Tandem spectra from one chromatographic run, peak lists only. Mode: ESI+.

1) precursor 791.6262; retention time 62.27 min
183.9653 (Intensität 1.000)
184.9648 (Intensität 0.279)
185.9761 (Intensität 0.153)

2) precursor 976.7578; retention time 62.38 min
616.7750 (Intensität 0.025)
632.7846 (Intensität 0.093)
633.7905 (Intensität 0.223)
634.7770 (Intensität 0.351)
652.7587 (Intensität 0.105)
796.8668 (Intensität 0.051)
958.9306 (Intensität 1.000)
960.0336 (Intensität 0.021)

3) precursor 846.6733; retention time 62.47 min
125.0001 (Intensität 0.032)
146.9821 (Intensität 0.023)
184.0739 (Intensität 1.000)
663.5589 (Intensität 0.023)
787.5540 (Intensität 0.029)
846.6810 (Intensität 0.798)

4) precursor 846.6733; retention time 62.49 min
184.0218 (Intensität 0.102)
661.6625 (Intensität 1.000)
662.3734 (Intensität 0.037)
705.6412 (Intensität 0.061)
786.6644 (Intensität 0.050)
787.6547 (Intensität 0.333)
788.8103 (Intensität 0.106)
803.6887 (Intensität 0.031)
828.9295 (Intensität 0.020)

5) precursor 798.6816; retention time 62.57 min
183.9766 (Intensität 1.000)
184.9798 (Intensität 0.141)
618.6668 (Intensität 0.134)
656.7005 (Intensität 0.063)
657.6993 (Intensität 0.805)
738.6501 (Intensität 0.080)
739.5938 (Intensität 0.282)
754.8847 (Intensität 0.046)
755.6307 (Intensität 0.107)
780.7579 (Intensität 0.567)

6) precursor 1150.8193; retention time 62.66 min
543.5182 (Intensität 0.191)
548.4814 (Intensität 0.796)
552.4991 (Intensität 0.185)
616.4000 (Intensität 0.144)
787.7910 (Intensität 0.147)
822.8651 (Intensität 0.141)
826.8768 (Intensität 0.247)
894.7235 (Intensität 0.143)
1091.8082 (Intensität 0.168)
1133.0338 (Intensität 1.000)

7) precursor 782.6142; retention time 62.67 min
146.9822 (Intensität 0.253)
184.0739 (Intensität 0.654)
250.2537 (Intensität 0.099)
391.3216 (Intensität 1.000)
392.2932 (Intensität 0.171)
419.3528 (Intensität 0.219)
577.5184 (Intensität 0.124)
599.5013 (Intensität 0.322)
641.5891 (Intensität 0.089)
723.4918 (Intensität 0.223)

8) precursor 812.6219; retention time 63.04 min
183.9765 (Intensität 0.323)
627.6193 (Intensität 0.049)
628.6371 (Intensität 0.180)
629.6313 (Intensität 0.062)
751.7607 (Intensität 0.114)
752.6346 (Intensität 1.000)
753.5933 (Intensität 0.356)
794.7532 (Intensität 0.027)

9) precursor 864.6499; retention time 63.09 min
183.9764 (Intensität 1.000)
580.3607 (Intensität 0.046)
679.7153 (Intensität 0.044)
681.6530 (Intensität 0.086)
723.8444 (Intensität 0.077)
747.7668 (Intensität 0.033)
782.6730 (Intensität 0.101)
804.6545 (Intensität 0.041)
805.6655 (Intensität 0.250)
847.0692 (Intensität 0.062)

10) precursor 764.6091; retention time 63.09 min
125.0000 (Intensität 0.032)
184.0740 (Intensität 1.000)
185.0775 (Intensität 0.243)
186.0782 (Intensität 0.103)
294.3161 (Intensität 0.147)
640.5953 (Intensität 0.022)
764.6010 (Intensität 0.023)

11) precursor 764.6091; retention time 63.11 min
184.0013 (Intensität 1.000)
185.0114 (Intensität 0.268)
185.9843 (Intensität 0.119)
294.3163 (Intensität 0.066)
579.6281 (Intensität 0.069)
623.6803 (Intensität 0.047)
639.7311 (Intensität 0.040)
640.7532 (Intensität 0.092)
666.6512 (Intensität 0.025)

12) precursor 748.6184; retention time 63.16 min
184.0067 (Intensität 1.000)
184.9978 (Intensität 0.173)
186.0274 (Intensität 0.070)
364.2557 (Intensität 0.100)
385.3042 (Intensität 0.036)
606.6337 (Intensität 0.027)
607.6490 (Intensität 0.313)
624.6489 (Intensität 0.046)
730.6754 (Intensität 0.043)

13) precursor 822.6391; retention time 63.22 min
184.0179 (Intensität 1.000)
554.5369 (Intensität 0.037)
639.7153 (Intensität 0.040)
641.7402 (Intensität 0.023)
642.8715 (Intensität 0.022)
681.7985 (Intensität 0.085)
762.6914 (Intensität 0.194)
763.7153 (Intensität 0.544)
779.6602 (Intensität 0.098)

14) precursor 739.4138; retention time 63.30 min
339.9767 (Intensität 0.223)
347.3647 (Intensität 0.300)
365.3291 (Intensität 1.000)
370.3677 (Intensität 0.042)
614.6797 (Intensität 0.027)
615.7007 (Intensität 0.029)
641.3871 (Intensität 0.022)
680.5624 (Intensität 0.027)
720.8142 (Intensität 0.029)
722.2630 (Intensität 0.454)

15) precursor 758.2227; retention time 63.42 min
149.0453 (Intensität 0.510)
184.0739 (Intensität 1.000)
221.0850 (Intensität 0.352)
225.0436 (Intensität 0.249)
281.0518 (Intensität 0.690)
299.0626 (Intensität 0.668)
341.0186 (Intensität 0.464)
355.0711 (Intensität 0.367)
359.0294 (Intensität 0.517)
415.0378 (Intensität 0.461)

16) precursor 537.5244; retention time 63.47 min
127.0861 (Intensität 0.208)
141.1118 (Intensität 0.266)
225.2585 (Intensität 0.342)
239.2813 (Intensität 0.239)
263.3310 (Intensität 0.468)
281.2908 (Intensität 1.000)
297.2992 (Intensität 0.506)
504.2453 (Intensität 0.222)
519.5308 (Intensität 0.699)
520.2789 (Intensität 0.538)

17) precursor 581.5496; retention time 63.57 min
137.0761 (Intensität 0.026)
239.1785 (Intensität 0.162)
240.1655 (Intensität 0.088)
249.2842 (Intensität 0.025)
257.2105 (Intensität 0.054)
267.2174 (Intensität 0.104)
268.2858 (Intensität 0.085)
313.2849 (Intensität 0.668)
562.9689 (Intensität 0.084)
563.6172 (Intensität 1.000)

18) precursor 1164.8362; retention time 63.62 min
537.6155 (Intensität 0.147)
642.7123 (Intensität 0.141)
660.8121 (Intensität 1.000)
758.9616 (Intensität 0.230)
883.4375 (Intensität 0.210)
1035.8708 (Intensität 0.149)
1056.8711 (Intensität 0.180)
1105.0094 (Intensität 0.160)
1132.8831 (Intensität 0.181)
1146.9135 (Intensität 0.819)

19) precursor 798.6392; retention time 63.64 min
183.9962 (Intensität 1.000)
264.2334 (Intensität 0.082)
265.2304 (Intensität 0.127)
615.7009 (Intensität 0.121)
616.7381 (Intensität 0.124)
617.7119 (Intensität 0.238)
618.7604 (Intensität 0.059)
635.7350 (Intensität 0.075)
738.6541 (Intensität 0.060)
739.5745 (Intensität 0.088)

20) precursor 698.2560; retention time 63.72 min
149.0453 (Intensität 0.543)
207.0331 (Intensität 0.118)
221.0851 (Intensität 1.000)
225.0437 (Intensität 0.765)
239.0957 (Intensität 0.413)
281.0519 (Intensität 0.391)
295.1039 (Intensität 0.365)
299.0626 (Intensität 0.368)
355.0712 (Intensität 0.105)
369.1231 (Intensität 0.156)

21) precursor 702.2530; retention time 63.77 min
149.0452 (Intensität 0.832)
221.0848 (Intensität 1.000)
222.0854 (Intensität 0.485)
223.0813 (Intensität 0.730)
225.0435 (Intensität 0.745)
226.0433 (Intensität 0.323)
227.0397 (Intensität 0.584)
239.0955 (Intensität 0.390)
283.0489 (Intensität 0.350)
301.0595 (Intensität 0.373)

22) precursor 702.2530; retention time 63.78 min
221.0914 (Intensität 0.610)
223.0530 (Intensität 0.541)
295.1061 (Intensität 0.431)
296.1252 (Intensität 0.372)
297.1057 (Intensität 0.831)
370.1491 (Intensität 0.373)
371.1523 (Intensität 1.000)
372.1628 (Intensität 0.438)
373.2137 (Intensität 0.423)
685.3113 (Intensität 0.960)

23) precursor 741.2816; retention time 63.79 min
468.4896 (Intensität 0.169)
600.7089 (Intensität 0.212)
618.4572 (Intensität 0.136)
681.6505 (Intensität 1.000)
682.6571 (Intensität 0.376)
683.6829 (Intensität 0.192)
698.7594 (Intensität 0.226)
723.0305 (Intensität 0.320)
723.9076 (Intensität 0.449)
724.7998 (Intensität 0.131)

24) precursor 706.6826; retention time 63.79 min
184.0738 (Intensität 1.000)
185.0779 (Intensität 0.021)
454.2231 (Intensität 0.026)
580.3627 (Intensität 0.044)

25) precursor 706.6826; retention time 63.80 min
184.0513 (Intensität 0.808)
184.9443 (Intensität 0.028)
565.6609 (Intensität 0.129)
579.4396 (Intensität 0.213)
580.4727 (Intensität 0.301)
630.7310 (Intensität 0.835)
648.6885 (Intensität 1.000)
650.6458 (Intensität 0.035)
688.9150 (Intensität 0.185)
689.8399 (Intensität 0.075)

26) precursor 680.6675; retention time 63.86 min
383.4636 (Intensität 0.118)
407.3572 (Intensität 0.142)
409.4753 (Intensität 0.092)
575.6654 (Intensität 0.206)
604.7137 (Intensität 0.665)
622.6845 (Intensität 1.000)
624.6618 (Intensität 0.084)
644.9960 (Intensität 0.144)
662.7506 (Intensität 0.774)
663.7467 (Intensität 0.296)

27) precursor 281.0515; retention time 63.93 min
123.1475 (Intensität 0.091)
165.1240 (Intensität 0.063)
207.1483 (Intensität 0.099)
221.2634 (Intensität 0.091)
223.0692 (Intensität 0.083)
225.2199 (Intensität 0.115)
235.1938 (Intensität 0.079)
245.2335 (Intensität 0.167)
263.1740 (Intensität 1.000)
264.3069 (Intensität 0.265)

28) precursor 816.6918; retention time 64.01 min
125.0000 (Intensität 0.046)
184.0737 (Intensität 1.000)
185.0772 (Intensität 0.268)
186.0779 (Intensität 0.151)

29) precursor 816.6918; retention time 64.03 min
184.0264 (Intensität 1.000)
185.0058 (Intensität 0.336)
186.0287 (Intensität 0.208)
187.0173 (Intensität 0.022)
631.7274 (Intensität 0.053)
654.8772 (Intensität 0.048)
675.7745 (Intensität 0.080)
757.6760 (Intensität 0.123)
798.8587 (Intensität 0.281)

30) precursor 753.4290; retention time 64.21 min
340.0174 (Intensität 0.221)
361.3870 (Intensität 0.327)
379.3589 (Intensität 1.000)
734.6976 (Intensität 0.026)
736.3161 (Intensität 0.322)

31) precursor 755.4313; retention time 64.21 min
340.1189 (Intensität 0.143)
341.0588 (Intensität 0.083)
342.1079 (Intensität 0.191)
361.4157 (Intensität 0.359)
379.4274 (Intensität 1.000)
380.4524 (Intensität 0.587)
695.6428 (Intensität 0.072)
736.7832 (Intensität 0.119)
737.7712 (Intensität 0.142)
738.4927 (Intensität 0.522)

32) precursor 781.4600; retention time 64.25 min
389.4033 (Intensität 0.307)
392.3093 (Intensität 0.822)
393.3336 (Intensität 0.337)
420.4197 (Intensität 0.219)
721.5316 (Intensität 0.962)
722.5781 (Intensität 0.740)
737.6509 (Intensität 1.000)
738.6580 (Intensität 0.521)
762.7312 (Intensität 0.186)
763.7236 (Intensität 0.228)

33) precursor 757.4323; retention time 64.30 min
184.0977 (Intensität 0.276)
342.1503 (Intensität 0.107)
380.4308 (Intensität 0.288)
573.6495 (Intensität 0.125)
640.9033 (Intensität 0.136)
697.5850 (Intensität 1.000)
698.6368 (Intensität 0.451)
738.6808 (Intensität 0.167)
739.8035 (Intensität 0.337)
740.6260 (Intensität 0.297)

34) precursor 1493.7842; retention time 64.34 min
664.7330 (Intensität 0.253)
719.6322 (Intensität 0.654)
732.6331 (Intensität 1.000)
747.9448 (Intensität 0.414)
788.9120 (Intensität 0.469)
869.5857 (Intensität 0.369)
889.7660 (Intensität 0.550)
890.6332 (Intensität 0.308)
1463.9066 (Intensität 0.247)
1475.3663 (Intensität 0.372)

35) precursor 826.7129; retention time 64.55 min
183.9946 (Intensität 0.249)
185.0168 (Intensität 0.049)
641.6505 (Intensität 0.023)
643.7006 (Intensität 0.021)
646.8313 (Intensität 0.020)
685.7413 (Intensität 1.000)
766.9598 (Intensität 0.030)
767.6758 (Intensität 0.261)
808.8136 (Intensität 0.135)

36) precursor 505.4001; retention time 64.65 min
111.0811 (Intensität 0.060)
151.0557 (Intensität 0.103)
179.2156 (Intensität 0.078)
217.1494 (Intensität 0.064)
446.5254 (Intensität 0.056)
447.4228 (Intensität 0.066)
469.6601 (Intensität 0.054)
487.5833 (Intensität 1.000)
488.5340 (Intensität 0.167)
497.1533 (Intensität 0.125)

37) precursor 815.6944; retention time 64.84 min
183.9698 (Intensität 1.000)
184.9859 (Intensität 0.156)
186.0067 (Intensität 0.044)
797.7864 (Intensität 0.186)

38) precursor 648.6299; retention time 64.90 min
588.6348 (Intensität 0.050)
592.5912 (Intensität 0.035)
612.8863 (Intensität 0.040)
618.7204 (Intensität 0.056)
629.8730 (Intensität 0.026)
630.7412 (Intensität 1.000)
631.5930 (Intensität 0.092)

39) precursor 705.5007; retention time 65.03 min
184.0739 (Intensität 0.268)
185.0771 (Intensität 0.026)
327.0786 (Intensität 0.211)
453.2197 (Intensität 0.626)
579.3610 (Intensität 1.000)
705.5021 (Intensität 0.873)

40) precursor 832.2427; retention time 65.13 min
149.0455 (Intensität 0.351)
221.0853 (Intensität 0.476)
225.0439 (Intensität 0.209)
281.0521 (Intensität 0.440)
285.0106 (Intensität 0.276)
299.0628 (Intensität 0.425)
341.0190 (Intensität 0.237)
355.0713 (Intensität 1.000)
359.0297 (Intensität 0.245)
415.0382 (Intensität 0.235)

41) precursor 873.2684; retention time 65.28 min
184.0071 (Intensität 0.456)
492.5202 (Intensität 0.100)
599.5920 (Intensität 0.126)
687.8034 (Intensität 0.136)
688.7756 (Intensität 0.368)
812.8566 (Intensität 0.134)
813.7078 (Intensität 1.000)
814.7532 (Intensität 0.488)
854.9531 (Intensität 0.163)
855.8860 (Intensität 0.148)

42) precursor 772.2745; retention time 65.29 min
149.0453 (Intensität 0.493)
184.0739 (Intensität 0.589)
221.0850 (Intensität 1.000)
225.0436 (Intensität 0.671)
239.0956 (Intensität 0.403)
281.0518 (Intensität 0.375)
295.1038 (Intensität 0.267)
299.0626 (Intensität 0.335)
355.0710 (Intensität 0.125)
369.1227 (Intensität 0.114)

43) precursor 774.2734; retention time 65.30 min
149.0452 (Intensität 0.334)
184.0739 (Intensität 1.000)
221.0850 (Intensität 0.590)
222.0854 (Intensität 0.156)
223.0814 (Intensität 0.139)
225.0436 (Intensität 0.359)
239.0955 (Intensität 0.246)
281.0517 (Intensität 0.179)
295.1038 (Intensität 0.117)
299.0624 (Intensität 0.157)

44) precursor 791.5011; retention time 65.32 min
184.0107 (Intensität 1.000)
185.0397 (Intensität 0.230)
186.0242 (Intensität 0.088)
321.9830 (Intensität 0.077)
417.5109 (Intensität 0.231)
435.4992 (Intensität 0.418)
606.6888 (Intensität 0.119)
772.8731 (Intensität 0.091)
773.9808 (Intensität 0.075)
774.6446 (Intensität 0.055)

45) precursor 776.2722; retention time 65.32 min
149.0452 (Intensität 0.120)
184.0738 (Intensität 1.000)
185.0773 (Intensität 0.117)
221.0849 (Intensität 0.176)
222.0854 (Intensität 0.074)
223.0815 (Intensität 0.105)
225.0435 (Intensität 0.123)
227.0400 (Intensität 0.084)
239.0954 (Intensität 0.073)
652.6023 (Intensität 0.192)

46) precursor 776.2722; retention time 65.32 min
184.0372 (Intensität 0.372)
221.0771 (Intensität 0.300)
223.0621 (Intensität 0.264)
295.1080 (Intensität 0.193)
296.1345 (Intensität 0.193)
297.1041 (Intensität 0.324)
370.2008 (Intensität 0.203)
371.1833 (Intensität 0.414)
652.7433 (Intensität 1.000)
759.1386 (Intensität 0.325)

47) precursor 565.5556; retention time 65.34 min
155.0935 (Intensität 0.244)
169.0860 (Intensität 0.291)
183.1078 (Intensität 0.283)
239.1628 (Intensität 0.219)
253.2161 (Intensität 0.456)
291.2978 (Intensität 0.527)
297.2405 (Intensität 0.575)
309.2874 (Intensität 1.000)
537.7831 (Intensität 0.265)
547.6312 (Intensität 0.259)

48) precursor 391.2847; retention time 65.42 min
71.0233 (Intensität 0.122)
113.0721 (Intensität 0.284)
148.9530 (Intensität 1.000)
166.9507 (Intensität 0.181)
261.0251 (Intensität 0.170)
279.1421 (Intensität 0.929)
373.4063 (Intensität 0.033)

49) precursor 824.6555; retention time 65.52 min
183.9998 (Intensität 1.000)
264.2399 (Intensität 0.046)
641.6273 (Intensität 0.061)
643.8735 (Intensität 0.077)
644.7898 (Intensität 0.062)
661.7582 (Intensität 0.044)
683.6971 (Intensität 0.219)
764.6526 (Intensität 0.045)
765.6727 (Intensität 0.286)
781.7087 (Intensität 0.392)

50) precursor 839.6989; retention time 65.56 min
183.9471 (Intensität 1.000)
184.8236 (Intensität 0.030)
654.6122 (Intensität 0.022)
656.7736 (Intensität 0.034)
762.6816 (Intensität 0.057)
779.6974 (Intensität 0.082)
780.6941 (Intensität 0.296)
792.6116 (Intensität 0.133)
821.7314 (Intensität 0.292)

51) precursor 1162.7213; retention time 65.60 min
575.7362 (Intensität 0.483)
784.1790 (Intensität 0.780)
788.7355 (Intensität 1.000)
877.4538 (Intensität 0.501)
991.4918 (Intensität 0.512)
1101.4026 (Intensität 0.450)
1103.1490 (Intensität 0.987)
1107.0596 (Intensität 0.453)
1145.3909 (Intensität 0.704)
1146.5277 (Intensität 0.602)

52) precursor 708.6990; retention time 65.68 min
409.3972 (Intensität 0.188)
411.4810 (Intensität 0.039)
603.7057 (Intensität 0.083)
632.7138 (Intensität 0.861)
650.7103 (Intensität 1.000)
651.8720 (Intensität 0.050)
652.6010 (Intensität 0.090)
663.5374 (Intensität 0.368)
690.6336 (Intensität 0.104)
691.7072 (Intensität 0.090)

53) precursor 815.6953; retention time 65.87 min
184.0107 (Intensität 1.000)
184.9675 (Intensität 0.146)
185.9969 (Intensität 0.042)
797.7886 (Intensität 0.174)

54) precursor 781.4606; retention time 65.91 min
340.0050 (Intensität 0.203)
389.4121 (Intensität 0.500)
390.4101 (Intensität 0.064)
406.7953 (Intensität 0.065)
407.4297 (Intensität 1.000)
408.3828 (Intensität 0.143)
640.6581 (Intensität 0.030)
723.5482 (Intensität 0.077)
764.3287 (Intensität 0.162)

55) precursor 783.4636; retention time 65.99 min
293.3575 (Intensität 0.065)
340.0448 (Intensität 0.136)
341.1944 (Intensität 0.128)
342.0865 (Intensität 0.182)
407.4584 (Intensität 1.000)
408.4982 (Intensität 0.612)
409.4788 (Intensität 0.858)
723.6104 (Intensität 0.160)
724.6958 (Intensität 0.183)
766.3898 (Intensität 0.723)

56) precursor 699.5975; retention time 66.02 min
269.2534 (Intensität 0.063)
357.3051 (Intensität 0.496)
375.3046 (Intensität 0.142)
385.2955 (Intensität 0.023)
429.3089 (Intensität 1.000)
641.5499 (Intensität 0.022)
681.5707 (Intensität 0.485)
682.3619 (Intensität 0.024)

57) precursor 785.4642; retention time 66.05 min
183.9844 (Intensität 0.998)
390.4589 (Intensität 0.125)
391.4248 (Intensität 0.184)
408.4548 (Intensität 0.192)
409.4318 (Intensität 0.276)
601.6157 (Intensität 0.185)
725.5518 (Intensität 1.000)
726.6258 (Intensität 0.485)
767.7862 (Intensität 0.251)
768.5947 (Intensität 0.107)

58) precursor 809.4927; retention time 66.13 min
125.0002 (Intensität 0.029)
146.9821 (Intensität 0.244)
184.0738 (Intensität 0.896)
185.0773 (Intensität 0.050)
586.5937 (Intensität 0.030)
603.5347 (Intensität 0.038)
604.5994 (Intensität 0.026)
625.5156 (Intensität 0.076)
626.5852 (Intensität 1.000)
750.5797 (Intensität 0.367)

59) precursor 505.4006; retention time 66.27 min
123.0888 (Intensität 0.098)
137.0633 (Intensität 0.093)
151.0918 (Intensität 0.175)
253.2633 (Intensität 0.108)
281.3290 (Intensität 0.091)
379.3417 (Intensität 0.103)
407.4959 (Intensität 0.099)
447.4748 (Intensität 0.131)
469.5266 (Intensität 0.091)
487.4851 (Intensität 1.000)

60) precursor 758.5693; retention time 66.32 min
184.0278 (Intensität 1.000)
339.4144 (Intensität 0.024)
364.3098 (Intensität 0.036)
392.3561 (Intensität 0.071)
420.4299 (Intensität 0.058)
522.6367 (Intensität 0.025)
617.7520 (Intensität 0.056)
699.4947 (Intensität 0.087)
739.8624 (Intensität 0.049)
740.7842 (Intensität 0.105)

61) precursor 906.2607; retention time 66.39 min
149.0453 (Intensität 0.521)
221.0852 (Intensität 0.708)
225.0437 (Intensität 0.431)
281.0519 (Intensität 0.470)
285.0104 (Intensität 0.332)
299.0627 (Intensität 0.459)
341.0187 (Intensität 0.719)
355.0711 (Intensität 1.000)
359.0295 (Intensität 0.787)
429.0898 (Intensität 0.281)

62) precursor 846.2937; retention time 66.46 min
149.0453 (Intensität 0.491)
184.0739 (Intensität 0.148)
207.0330 (Intensität 0.128)
221.0850 (Intensität 1.000)
225.0437 (Intensität 0.710)
239.0956 (Intensität 0.422)
281.0518 (Intensität 0.344)
295.1038 (Intensität 0.263)
299.0626 (Intensität 0.339)
355.0710 (Intensität 0.118)

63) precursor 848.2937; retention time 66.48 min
149.0453 (Intensität 0.487)
184.0739 (Intensität 1.000)
221.0851 (Intensität 0.821)
222.0855 (Intensität 0.196)
223.0813 (Intensität 0.177)
225.0437 (Intensität 0.599)
239.0957 (Intensität 0.328)
281.0521 (Intensität 0.249)
295.1040 (Intensität 0.184)
299.0625 (Intensität 0.249)

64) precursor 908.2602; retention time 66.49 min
149.0452 (Intensität 0.703)
221.0849 (Intensität 0.836)
225.0436 (Intensität 0.543)
281.0519 (Intensität 0.493)
299.0627 (Intensität 0.428)
341.0183 (Intensität 0.616)
355.0709 (Intensität 1.000)
357.0684 (Intensität 0.529)
359.0293 (Intensität 0.619)
361.0268 (Intensität 0.418)

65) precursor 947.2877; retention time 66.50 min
146.9831 (Intensität 0.069)
184.0738 (Intensität 1.000)
185.0763 (Intensität 0.126)
267.1536 (Intensität 0.039)
306.0083 (Intensität 0.144)
336.2466 (Intensität 0.048)
514.2459 (Intensität 0.042)
723.0330 (Intensität 0.043)
749.2732 (Intensität 0.041)
835.3430 (Intensität 0.045)

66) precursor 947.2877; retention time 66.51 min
492.4169 (Intensität 0.486)
815.8387 (Intensität 0.511)
861.8568 (Intensität 0.578)
862.7871 (Intensität 0.725)
886.8762 (Intensität 0.700)
887.8594 (Intensität 0.886)
888.7358 (Intensität 0.431)
911.9783 (Intensität 0.449)
928.9608 (Intensität 0.556)
929.9465 (Intensität 1.000)

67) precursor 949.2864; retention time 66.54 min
766.6461 (Intensität 0.245)
817.8481 (Intensität 0.141)
863.9302 (Intensität 0.274)
864.9697 (Intensität 0.208)
872.9433 (Intensität 0.145)
888.7951 (Intensität 0.233)
889.8856 (Intensität 1.000)
891.0294 (Intensität 0.270)
914.0159 (Intensität 0.119)
932.0762 (Intensität 0.284)

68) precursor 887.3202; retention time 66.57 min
478.4614 (Intensität 0.148)
504.5366 (Intensität 0.161)
603.4377 (Intensität 0.119)
605.4576 (Intensität 0.142)
826.7117 (Intensität 0.334)
827.6965 (Intensität 1.000)
828.6744 (Intensität 0.662)
856.4816 (Intensität 0.146)
868.9119 (Intensität 0.713)
869.8517 (Intensität 0.627)

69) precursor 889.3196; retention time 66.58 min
146.9822 (Intensität 0.330)
164.0070 (Intensität 0.061)
184.0740 (Intensität 1.000)
185.0776 (Intensität 0.075)
313.7243 (Intensität 0.085)
610.7899 (Intensität 0.058)
683.5948 (Intensität 0.094)
693.0725 (Intensität 0.060)
705.5803 (Intensität 0.315)
706.5844 (Intensität 0.180)

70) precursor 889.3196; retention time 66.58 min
184.0796 (Intensität 0.044)
605.4747 (Intensität 0.075)
705.8452 (Intensität 0.181)
706.7492 (Intensität 0.102)
772.8394 (Intensität 0.062)
829.6741 (Intensität 1.000)
830.6790 (Intensität 0.491)
845.8104 (Intensität 0.045)
870.8806 (Intensität 0.156)
871.8536 (Intensität 0.273)

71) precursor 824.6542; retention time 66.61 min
184.0008 (Intensität 0.892)
641.6774 (Intensität 0.083)
683.8134 (Intensität 0.043)
764.7456 (Intensität 0.213)
765.7047 (Intensität 1.000)
781.6678 (Intensität 0.048)

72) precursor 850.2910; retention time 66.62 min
184.0435 (Intensität 0.377)
221.0828 (Intensität 0.086)
295.0803 (Intensität 0.100)
297.1122 (Intensität 0.089)
370.2509 (Intensität 0.069)
371.1961 (Intensität 0.108)
666.8410 (Intensität 0.069)
670.7887 (Intensität 0.091)
790.7342 (Intensität 1.000)
791.7502 (Intensität 0.592)

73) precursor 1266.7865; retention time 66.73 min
538.4653 (Intensität 0.235)
658.4244 (Intensität 0.227)
866.0519 (Intensität 0.206)
1031.6735 (Intensität 0.251)
1107.8188 (Intensität 0.222)
1207.3364 (Intensität 0.223)
1208.2074 (Intensität 0.279)
1212.3213 (Intensität 0.276)
1249.3881 (Intensität 0.435)
1250.2734 (Intensität 1.000)

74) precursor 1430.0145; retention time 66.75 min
575.5959 (Intensität 0.378)
576.5830 (Intensität 0.425)
603.5745 (Intensität 0.521)
851.5259 (Intensität 1.000)
852.7186 (Intensität 0.689)
853.6033 (Intensität 0.553)
854.5416 (Intensität 0.900)
1370.1738 (Intensität 0.356)
1411.5712 (Intensität 0.695)
1412.2604 (Intensität 0.582)

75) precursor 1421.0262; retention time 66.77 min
527.4944 (Intensität 0.520)
827.6200 (Intensität 1.000)
845.5431 (Intensität 0.830)
849.8687 (Intensität 0.729)
855.6011 (Intensität 0.615)
873.5748 (Intensität 0.990)
1044.2555 (Intensität 0.546)
1366.0288 (Intensität 0.663)
1389.5116 (Intensität 0.613)
1402.1632 (Intensität 0.633)

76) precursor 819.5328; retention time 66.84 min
95.0856 (Intensität 0.053)
97.1011 (Intensität 0.045)
109.1014 (Intensität 0.037)
125.0002 (Intensität 0.030)
146.9821 (Intensität 0.024)
184.0739 (Intensität 1.000)
185.0776 (Intensität 0.219)
186.0782 (Intensität 0.113)
322.0146 (Intensität 0.091)
760.5360 (Intensität 0.027)

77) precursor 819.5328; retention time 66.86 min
184.0553 (Intensität 0.612)
185.0668 (Intensität 0.169)
322.0735 (Intensität 1.000)
347.3966 (Intensität 0.151)
634.7407 (Intensität 0.774)
678.7595 (Intensität 0.306)
759.6160 (Intensität 0.164)
760.6868 (Intensität 0.896)
801.8679 (Intensität 0.424)
802.6635 (Intensität 0.747)

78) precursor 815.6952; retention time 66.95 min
184.0410 (Intensität 1.000)
184.9811 (Intensität 0.135)
186.0376 (Intensität 0.026)
797.8321 (Intensität 0.206)

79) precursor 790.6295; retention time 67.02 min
183.9991 (Intensität 1.000)
184.9629 (Intensität 0.139)
185.9593 (Intensität 0.038)
605.6094 (Intensität 0.287)
649.0909 (Intensität 0.027)
649.7457 (Intensität 0.054)
666.6801 (Intensität 0.094)
747.6262 (Intensität 0.023)
771.7515 (Intensität 0.024)
772.7665 (Intensität 0.052)

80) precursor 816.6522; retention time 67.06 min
183.9781 (Intensität 1.000)
184.9621 (Intensität 0.188)
185.9847 (Intensität 0.021)
632.4523 (Intensität 0.028)
676.7147 (Intensität 0.260)
757.8959 (Intensität 0.022)
758.6477 (Intensität 0.056)
799.7633 (Intensität 0.094)

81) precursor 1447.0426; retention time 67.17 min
853.7855 (Intensität 0.310)
856.5835 (Intensität 0.249)
866.8684 (Intensität 0.360)
871.5388 (Intensität 0.966)
873.5306 (Intensität 1.000)
881.5801 (Intensität 0.316)
1175.8702 (Intensität 0.234)
1358.5156 (Intensität 0.271)
1428.5228 (Intensität 0.495)
1429.2283 (Intensität 0.377)

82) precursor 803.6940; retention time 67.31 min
184.0230 (Intensität 1.000)
185.0125 (Intensität 0.178)
186.1120 (Intensität 0.052)
661.8867 (Intensität 0.029)
662.7443 (Intensität 0.347)
679.8087 (Intensität 0.037)
680.8068 (Intensität 0.034)
743.8887 (Intensität 0.028)
785.0134 (Intensität 0.051)
785.8514 (Intensität 0.224)

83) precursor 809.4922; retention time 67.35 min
184.0414 (Intensität 0.069)
340.0406 (Intensität 0.161)
417.4971 (Intensität 0.520)
435.5110 (Intensität 0.952)
625.6701 (Intensität 0.057)
626.6915 (Intensität 0.074)
749.6871 (Intensität 0.314)
750.7060 (Intensität 1.000)
791.1559 (Intensität 0.044)
792.4019 (Intensität 0.152)

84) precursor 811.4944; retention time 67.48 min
183.9809 (Intensität 0.130)
340.0497 (Intensität 0.131)
417.4708 (Intensität 0.326)
418.4879 (Intensität 0.326)
435.5303 (Intensität 0.594)
436.5092 (Intensität 0.579)
437.5106 (Intensität 0.368)
751.6780 (Intensität 1.000)
752.6653 (Intensität 0.473)
793.8267 (Intensität 0.131)

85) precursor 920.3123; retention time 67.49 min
149.0453 (Intensität 0.506)
184.0739 (Intensität 0.371)
207.0329 (Intensität 0.141)
221.0850 (Intensität 1.000)
225.0436 (Intensität 0.759)
239.0955 (Intensität 0.400)
281.0517 (Intensität 0.391)
295.1037 (Intensität 0.219)
299.0625 (Intensität 0.355)
355.0709 (Intensität 0.127)

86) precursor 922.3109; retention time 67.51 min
149.0452 (Intensität 0.568)
221.0848 (Intensität 1.000)
222.0850 (Intensität 0.224)
223.0816 (Intensität 0.194)
225.0435 (Intensität 0.700)
226.0437 (Intensität 0.145)
239.0955 (Intensität 0.402)
281.0516 (Intensität 0.301)
295.1035 (Intensität 0.162)
299.0623 (Intensität 0.281)

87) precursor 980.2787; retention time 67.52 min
149.0451 (Intensität 1.000)
221.0847 (Intensität 0.680)
225.0436 (Intensität 0.714)
281.0512 (Intensität 0.705)
285.0093 (Intensität 0.357)
299.0626 (Intensität 0.708)
341.0178 (Intensität 0.500)
344.9785 (Intensität 0.263)
359.0290 (Intensität 0.634)
360.0294 (Intensität 0.272)

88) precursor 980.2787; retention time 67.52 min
149.0452 (Intensität 0.831)
221.0849 (Intensität 0.919)
225.0435 (Intensität 0.564)
239.0953 (Intensität 0.360)
281.0516 (Intensität 0.796)
299.0622 (Intensität 0.925)
341.0185 (Intensität 0.836)
355.0706 (Intensität 1.000)
359.0292 (Intensität 0.932)
415.0372 (Intensität 0.487)

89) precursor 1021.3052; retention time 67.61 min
390.0368 (Intensität 0.501)
496.7177 (Intensität 0.341)
497.6061 (Intensität 0.719)
524.5984 (Intensität 0.352)
525.7416 (Intensität 0.794)
526.7633 (Intensität 0.421)
962.6675 (Intensität 1.000)
963.6498 (Intensität 0.819)
1004.1304 (Intensität 0.587)
1005.0228 (Intensität 0.348)

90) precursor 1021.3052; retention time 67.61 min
184.0737 (Intensität 0.344)
328.9597 (Intensität 0.159)
329.9604 (Intensität 0.294)
330.9618 (Intensität 1.000)
390.0346 (Intensität 0.229)
496.5468 (Intensität 0.355)
497.5493 (Intensität 0.356)
524.5779 (Intensität 0.335)
525.5826 (Intensität 0.356)
820.5837 (Intensität 0.094)

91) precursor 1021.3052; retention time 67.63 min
331.0200 (Intensität 0.117)
390.0427 (Intensität 0.285)
496.6618 (Intensität 0.875)
524.7636 (Intensität 0.890)
525.6503 (Intensität 0.983)
838.7850 (Intensität 0.179)
961.6315 (Intensität 0.660)
962.8469 (Intensität 1.000)
1003.0464 (Intensität 0.111)
1004.0627 (Intensität 0.223)

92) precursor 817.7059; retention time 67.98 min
184.0406 (Intensität 1.000)
185.0474 (Intensität 0.258)
186.0479 (Intensität 0.075)
799.8468 (Intensität 0.257)

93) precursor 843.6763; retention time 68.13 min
183.9568 (Intensität 1.000)
184.9496 (Intensität 0.163)
186.0326 (Intensität 0.044)
702.7504 (Intensität 0.021)
783.8187 (Intensität 0.045)
784.6483 (Intensität 0.027)
824.8338 (Intensität 0.026)
825.8550 (Intensität 0.315)

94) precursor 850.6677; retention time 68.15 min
183.9778 (Intensität 0.927)
492.5859 (Intensität 0.026)
667.7179 (Intensität 0.081)
709.8519 (Intensität 0.083)
790.7838 (Intensität 0.098)
791.7122 (Intensität 1.000)
831.9697 (Intensität 0.038)
832.8821 (Intensität 0.076)
833.7651 (Intensität 0.032)
841.4379 (Intensität 0.053)

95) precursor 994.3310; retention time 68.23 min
149.0452 (Intensität 0.513)
167.0558 (Intensität 0.098)
207.0328 (Intensität 0.130)
221.0849 (Intensität 1.000)
225.0435 (Intensität 0.737)
239.0956 (Intensität 0.407)
281.0515 (Intensität 0.380)
295.1036 (Intensität 0.195)
299.0624 (Intensität 0.374)
355.0707 (Intensität 0.128)

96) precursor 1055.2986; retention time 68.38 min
149.0452 (Intensität 0.875)
221.0851 (Intensität 1.000)
225.0438 (Intensität 0.680)
281.0516 (Intensität 0.780)
285.0106 (Intensität 0.426)
299.0624 (Intensität 0.777)
341.0178 (Intensität 0.477)
355.0711 (Intensität 0.886)
356.0732 (Intensität 0.336)
359.0292 (Intensität 0.533)

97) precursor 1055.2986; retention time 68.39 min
149.0453 (Intensität 1.000)
221.0848 (Intensität 0.895)
225.0437 (Intensität 0.784)
239.0956 (Intensität 0.353)
281.0516 (Intensität 0.859)
285.0105 (Intensität 0.725)
299.0629 (Intensität 0.884)
341.0182 (Intensität 0.458)
355.0711 (Intensität 0.358)
359.0296 (Intensität 0.511)

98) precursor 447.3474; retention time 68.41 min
85.0510 (Intensität 0.223)
99.0305 (Intensität 0.182)
141.0487 (Intensität 0.702)
148.9494 (Intensität 0.061)
289.1070 (Intensität 1.000)
307.1625 (Intensität 0.329)
429.4446 (Intensität 0.022)
431.1966 (Intensität 0.029)

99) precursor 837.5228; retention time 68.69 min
95.0855 (Intensität 0.026)
109.1012 (Intensität 0.020)
146.9822 (Intensität 0.109)
184.0739 (Intensität 0.028)
340.0059 (Intensität 0.070)
632.6370 (Intensität 0.026)
654.6176 (Intensität 1.000)
778.6097 (Intensität 0.426)

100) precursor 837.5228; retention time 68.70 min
339.9999 (Intensität 0.030)
445.5082 (Intensität 0.122)
463.4686 (Intensität 0.207)
654.7188 (Intensität 0.048)
777.8370 (Intensität 0.042)
778.6939 (Intensität 1.000)
820.6009 (Intensität 0.021)

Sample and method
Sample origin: Homo sapiens
Instrument: LTQ Orbitrap Velos
Treatment: mock infection (no virus)
Method: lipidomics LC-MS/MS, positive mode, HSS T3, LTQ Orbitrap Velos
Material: primary lung fibroblasts
Time: 36 h
Data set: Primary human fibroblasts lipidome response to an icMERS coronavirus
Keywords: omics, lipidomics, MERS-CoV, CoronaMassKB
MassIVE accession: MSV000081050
